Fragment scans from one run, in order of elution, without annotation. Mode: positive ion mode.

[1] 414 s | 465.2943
(97.110,91)
(126.025,121)
(133.111,86)
(137.102,125)
(149.098,131)
(213.170,77)
(297.141,154)
(319.202,94)
(333.168,97)
(337.203,999)
(338.207,182)
(351.173,117)
(355.213,852)
(356.220,166)

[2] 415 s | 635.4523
(337.204,660)
(338.207,126)
(339.198,40)
(355.214,999)
(356.218,203)
(357.214,65)

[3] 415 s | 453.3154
(98.988,108)
(115.039,155)
(123.050,131)
(147.084,75)
(151.086,67)
(155.016,145)
(163.119,67)
(191.110,109)
(192.133,61)
(287.114,110)
(337.200,222)
(353.202,67)
(355.222,105)
(453.316,999)

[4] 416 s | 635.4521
(148.001,68)
(161.102,51)
(165.138,55)
(278.172,49)
(317.201,52)
(337.202,573)
(338.204,93)
(350.241,64)
(355.213,999)
(356.211,169)
(359.204,61)
(372.232,54)
(373.229,51)
(536.231,81)

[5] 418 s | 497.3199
(104.109,71)
(117.074,91)
(125.002,75)
(166.085,61)
(181.085,63)
(184.042,78)
(184.074,839)
(185.077,120)
(219.123,61)
(281.146,67)
(355.213,61)
(366.246,55)
(397.171,59)
(497.321,999)

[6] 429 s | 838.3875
(90.070,80)
(133.105,87)
(140.073,75)
(223.126,75)
(244.131,87)
(292.160,77)
(371.274,83)
(429.295,519)
(430.303,176)
(447.305,123)
(465.299,91)
(589.824,76)
(688.161,79)
(838.383,999)

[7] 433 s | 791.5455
(184.077,46)
(341.287,34)
(359.295,171)
(360.300,37)
(415.253,118)
(416.256,45)
(433.263,266)
(434.267,49)
(451.271,999)
(452.276,316)
(453.273,36)
(465.287,38)
(755.523,36)
(791.547,441)

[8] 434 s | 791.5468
(184.074,85)
(319.223,32)
(359.293,82)
(360.291,33)
(412.249,30)
(415.254,144)
(433.261,231)
(434.268,77)
(451.271,999)
(452.278,212)
(453.275,73)
(791.550,411)

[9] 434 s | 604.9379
(109.104,111)
(161.132,121)
(163.151,263)
(181.118,117)
(195.138,236)
(209.153,186)
(249.182,145)
(263.194,91)
(357.279,215)
(359.295,999)
(360.299,304)
(415.253,119)
(433.261,359)
(434.262,124)

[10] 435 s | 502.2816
(124.042,70)
(167.027,67)
(225.078,61)
(301.240,53)
(397.241,175)
(415.247,324)
(433.264,383)
(434.263,92)
(451.269,999)
(452.278,264)
(453.279,103)
(461.267,55)
(477.320,62)
(499.366,68)

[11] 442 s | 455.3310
(96.089,45)
(115.038,566)
(135.119,66)
(147.122,46)
(167.111,48)
(189.091,56)
(282.283,55)
(298.247,46)
(326.909,55)
(331.155,46)
(340.230,45)
(363.292,45)
(453.282,54)
(455.330,999)

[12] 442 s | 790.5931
(184.074,62)
(346.269,53)
(466.300,114)
(467.310,999)
(468.316,281)
(469.311,57)

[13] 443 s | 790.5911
(184.073,67)
(346.269,46)
(347.265,42)
(395.171,30)
(465.296,61)
(466.305,114)
(467.244,66)
(467.311,999)
(468.316,254)
(469.318,55)

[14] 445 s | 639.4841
(321.208,41)
(339.219,477)
(340.224,122)
(341.209,30)
(346.265,43)
(357.229,999)
(358.234,153)
(375.241,526)
(376.243,68)
(639.483,103)

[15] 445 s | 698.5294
(323.253,37)
(345.237,98)
(346.269,999)
(347.218,55)
(347.274,177)
(375.248,212)
(376.250,73)

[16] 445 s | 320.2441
(93.074,442)
(95.093,501)
(97.105,592)
(107.091,587)
(111.119,437)
(121.106,555)
(125.100,658)
(135.120,999)
(149.131,530)
(163.147,632)
(167.143,420)
(177.165,847)
(247.242,785)
(265.250,510)

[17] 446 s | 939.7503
(357.228,133)
(358.228,32)
(375.240,85)
(639.483,999)
(640.488,458)
(641.491,101)

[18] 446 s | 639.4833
(317.215,30)
(321.207,63)
(337.168,31)
(339.220,535)
(340.218,104)
(346.265,52)
(355.210,62)
(357.228,999)
(358.232,220)
(375.239,755)
(376.246,93)
(377.245,33)
(542.241,43)
(639.488,154)

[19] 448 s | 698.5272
(213.113,81)
(235.155,71)
(323.258,110)
(346.273,999)
(347.216,612)
(347.270,330)
(348.225,148)
(357.225,68)
(367.156,67)
(375.249,265)
(695.513,134)
(696.295,91)
(696.518,71)
(698.529,127)

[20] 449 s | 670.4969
(192.075,37)
(239.123,39)
(277.201,49)
(277.227,32)
(346.270,999)
(347.217,450)
(347.270,203)
(348.219,147)
(348.277,39)
(349.233,120)
(387.246,35)
(464.241,39)
(623.028,36)
(630.420,34)

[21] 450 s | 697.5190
(133.091,76)
(137.101,46)
(275.139,46)
(279.226,46)
(346.267,446)
(347.271,87)
(373.177,50)
(374.292,43)
(375.242,120)
(412.302,45)
(429.296,43)
(520.223,52)
(681.405,43)
(697.520,999)

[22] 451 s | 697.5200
(103.080,12)
(147.104,25)
(261.102,11)
(321.171,11)
(346.238,10)
(346.269,58)
(347.276,17)
(349.235,12)
(357.241,9)
(375.244,28)
(383.206,10)
(638.175,9)
(690.871,10)
(697.521,999)

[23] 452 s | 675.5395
(99.085,88)
(121.105,87)
(123.109,113)
(243.212,109)
(261.220,314)
(279.232,999)
(280.237,227)
(293.238,128)
(297.239,121)
(298.239,177)
(329.267,161)
(346.270,136)
(351.245,221)
(536.230,89)

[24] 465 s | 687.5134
(333.238,999)
(334.242,204)
(377.265,287)
(378.266,72)

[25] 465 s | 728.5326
(374.257,431)
(374.758,189)
(375.260,53)
(377.264,999)
(378.268,132)

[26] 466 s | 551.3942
(149.015,114)
(167.025,74)
(197.120,188)
(206.126,167)
(243.143,370)
(263.237,104)
(319.195,49)
(337.203,356)
(338.205,40)
(355.212,52)
(374.256,999)
(374.759,357)
(375.260,115)
(393.230,123)

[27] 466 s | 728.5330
(374.257,379)
(374.759,171)
(375.259,47)
(377.265,999)
(378.268,132)

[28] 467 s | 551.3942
(95.092,52)
(149.018,82)
(167.025,109)
(197.120,229)
(206.125,146)
(243.143,382)
(263.239,124)
(337.203,412)
(337.271,96)
(338.206,73)
(374.256,999)
(374.758,394)
(375.260,190)
(393.229,122)

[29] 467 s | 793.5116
(184.074,53)
(319.192,112)
(337.204,999)
(338.209,156)
(339.210,42)
(355.212,130)
(356.214,42)
(377.267,101)
(393.230,602)
(394.233,210)
(437.189,40)
(439.232,226)
(440.242,61)

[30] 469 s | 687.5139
(117.081,30)
(147.102,41)
(319.160,38)
(323.156,35)
(329.242,42)
(331.223,78)
(333.238,999)
(334.242,217)
(335.246,32)
(377.265,252)
(378.266,98)
(402.736,30)

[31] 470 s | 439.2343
(123.048,40)
(165.095,51)
(167.025,34)
(319.191,157)
(320.193,46)
(337.203,999)
(338.204,185)
(355.214,99)
(356.215,36)

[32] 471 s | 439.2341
(319.197,203)
(320.198,77)
(337.202,999)
(338.205,197)
(339.211,55)
(355.214,76)
(356.218,44)

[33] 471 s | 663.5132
(309.236,148)
(310.236,41)
(377.264,999)
(378.268,193)

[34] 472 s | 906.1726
(374.257,999)
(374.759,367)
(375.258,153)
(505.235,62)
(551.242,39)
(551.392,506)
(551.893,459)
(552.406,142)
(552.907,50)

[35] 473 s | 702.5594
(346.274,37)
(348.285,999)
(349.290,272)
(350.294,35)
(377.264,444)
(378.266,99)

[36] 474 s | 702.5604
(348.285,999)
(349.288,174)
(350.297,41)
(377.264,306)
(378.268,75)

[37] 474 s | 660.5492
(333.243,48)
(335.255,152)
(336.256,32)
(348.285,999)
(349.290,187)

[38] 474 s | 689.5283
(335.254,290)
(336.257,64)
(377.265,999)
(378.266,215)

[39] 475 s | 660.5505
(195.102,33)
(335.256,191)
(336.258,47)
(346.239,31)
(346.269,58)
(347.258,36)
(348.284,999)
(349.227,34)
(349.291,250)
(350.292,33)
(542.262,35)

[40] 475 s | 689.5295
(317.178,38)
(335.187,40)
(335.254,279)
(377.265,999)
(378.269,209)
(379.270,32)

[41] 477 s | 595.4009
(317.175,819)
(318.179,114)
(319.178,32)
(335.187,999)
(336.192,218)
(337.255,40)

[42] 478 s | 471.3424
(151.083,47)
(159.120,56)
(176.070,48)
(181.083,58)
(196.103,52)
(203.184,63)
(213.087,59)
(225.045,52)
(316.113,50)
(321.275,496)
(322.280,156)
(335.184,64)
(367.210,49)
(471.344,999)

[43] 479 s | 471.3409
(91.061,37)
(98.988,27)
(151.074,29)
(156.098,24)
(161.131,25)
(175.081,30)
(209.082,40)
(213.086,26)
(214.098,28)
(275.132,28)
(320.864,27)
(321.274,444)
(322.276,144)
(471.343,999)

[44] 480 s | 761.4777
(133.088,283)
(147.102,80)
(151.079,77)
(175.140,65)
(177.114,183)
(184.077,346)
(191.128,69)
(192.135,64)
(235.161,96)
(256.126,63)
(331.220,72)
(533.305,80)
(717.478,65)
(761.480,999)

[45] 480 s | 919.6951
(143.109,32)
(151.080,41)
(249.175,34)
(470.334,460)
(471.286,50)
(471.340,999)
(472.344,319)
(473.358,80)

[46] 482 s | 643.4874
(331.222,999)
(332.227,193)
(333.228,45)
(335.256,299)
(336.255,50)

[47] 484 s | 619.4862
(191.128,38)
(307.222,999)
(308.229,143)
(309.228,39)
(311.219,92)
(331.224,100)
(332.227,94)
(333.234,66)
(333.275,38)
(335.255,232)
(336.260,100)
(337.204,52)
(485.259,34)
(540.000,89)

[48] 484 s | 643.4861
(144.115,49)
(177.115,56)
(213.106,39)
(220.938,62)
(257.140,60)
(319.127,49)
(331.224,999)
(332.226,351)
(333.242,57)
(335.185,44)
(335.252,267)
(336.264,65)
(542.251,71)
(544.259,39)

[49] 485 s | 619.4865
(148.006,204)
(194.122,131)
(307.220,999)
(308.220,246)
(311.211,106)
(321.221,111)
(323.185,119)
(331.226,213)
(333.213,178)
(335.250,385)
(337.085,128)
(504.265,106)
(540.006,331)
(617.432,207)

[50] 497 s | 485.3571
(139.115,66)
(141.096,68)
(166.062,66)
(175.043,56)
(237.109,67)
(291.143,57)
(321.238,103)
(321.275,289)
(322.133,63)
(322.277,150)
(349.209,67)
(483.332,65)
(483.382,141)
(485.357,999)

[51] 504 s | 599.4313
(95.085,52)
(148.004,146)
(171.116,63)
(207.062,65)
(227.120,52)
(317.181,64)
(319.192,318)
(320.198,75)
(325.214,78)
(337.205,999)
(338.210,339)
(355.215,136)
(389.105,95)
(486.273,84)

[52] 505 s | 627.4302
(93.079,65)
(149.134,62)
(181.087,101)
(218.206,61)
(221.144,92)
(267.138,66)
(288.084,73)
(325.210,999)
(326.218,410)
(327.216,92)
(328.213,61)
(337.205,217)
(349.201,109)
(625.441,142)

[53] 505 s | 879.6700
(103.082,73)
(129.096,104)
(133.094,84)
(177.116,125)
(191.130,114)
(203.165,94)
(319.189,240)
(320.194,84)
(337.203,999)
(338.207,211)
(355.214,222)
(356.227,91)
(379.283,78)
(599.434,84)

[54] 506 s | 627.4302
(111.083,93)
(123.122,119)
(149.134,95)
(158.097,74)
(195.172,73)
(223.092,100)
(247.239,154)
(251.126,76)
(265.250,173)
(297.277,129)
(325.211,999)
(326.206,170)
(338.210,78)
(624.028,77)

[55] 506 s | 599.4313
(148.007,87)
(197.082,80)
(223.088,74)
(277.102,67)
(319.187,300)
(320.200,113)
(325.190,67)
(337.203,999)
(338.202,173)
(351.263,71)
(355.219,199)
(360.218,113)
(406.080,69)
(596.324,75)

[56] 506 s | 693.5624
(177.114,62)
(191.128,77)
(213.102,54)
(325.204,109)
(333.240,62)
(337.167,87)
(337.207,87)
(337.270,999)
(338.273,348)
(377.263,260)
(378.259,70)
(379.283,268)
(380.286,72)
(691.419,53)

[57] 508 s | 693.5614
(103.081,109)
(159.131,81)
(169.087,86)
(189.146,94)
(213.111,100)
(325.209,278)
(337.201,116)
(337.268,999)
(338.206,81)
(338.240,85)
(338.274,104)
(377.262,214)
(379.282,678)
(380.284,165)

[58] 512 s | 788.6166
(89.067,92)
(101.063,88)
(133.089,123)
(135.007,57)
(147.105,111)
(161.119,57)
(184.073,999)
(185.076,71)
(191.131,94)
(249.167,97)
(485.353,128)
(519.315,57)
(605.550,124)
(788.623,75)

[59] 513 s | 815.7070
(89.065,94)
(103.079,79)
(133.089,251)
(143.109,67)
(145.125,172)
(177.113,175)
(184.074,999)
(191.127,149)
(199.098,65)
(213.116,106)
(235.152,98)
(267.117,60)
(353.198,62)
(485.354,92)

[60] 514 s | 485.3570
(120.095,32)
(162.026,34)
(173.074,29)
(184.902,46)
(191.031,28)
(205.077,29)
(260.016,29)
(263.047,78)
(319.104,56)
(364.881,31)
(387.269,30)
(429.288,31)
(482.381,31)
(485.356,999)

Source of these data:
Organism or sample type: Mus musculus
Mass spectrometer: maXis 4G
Study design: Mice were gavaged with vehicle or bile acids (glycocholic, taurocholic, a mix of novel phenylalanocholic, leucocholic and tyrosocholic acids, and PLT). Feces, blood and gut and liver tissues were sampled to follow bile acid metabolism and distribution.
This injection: extract: methanol-water (7:3); material: feces; time: time point 1; treatment: phenylalanocholic, leucocholic and tyrosocholic acid gavage
Data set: Bile acids gavage experiment
Keywords: bile acids, mice
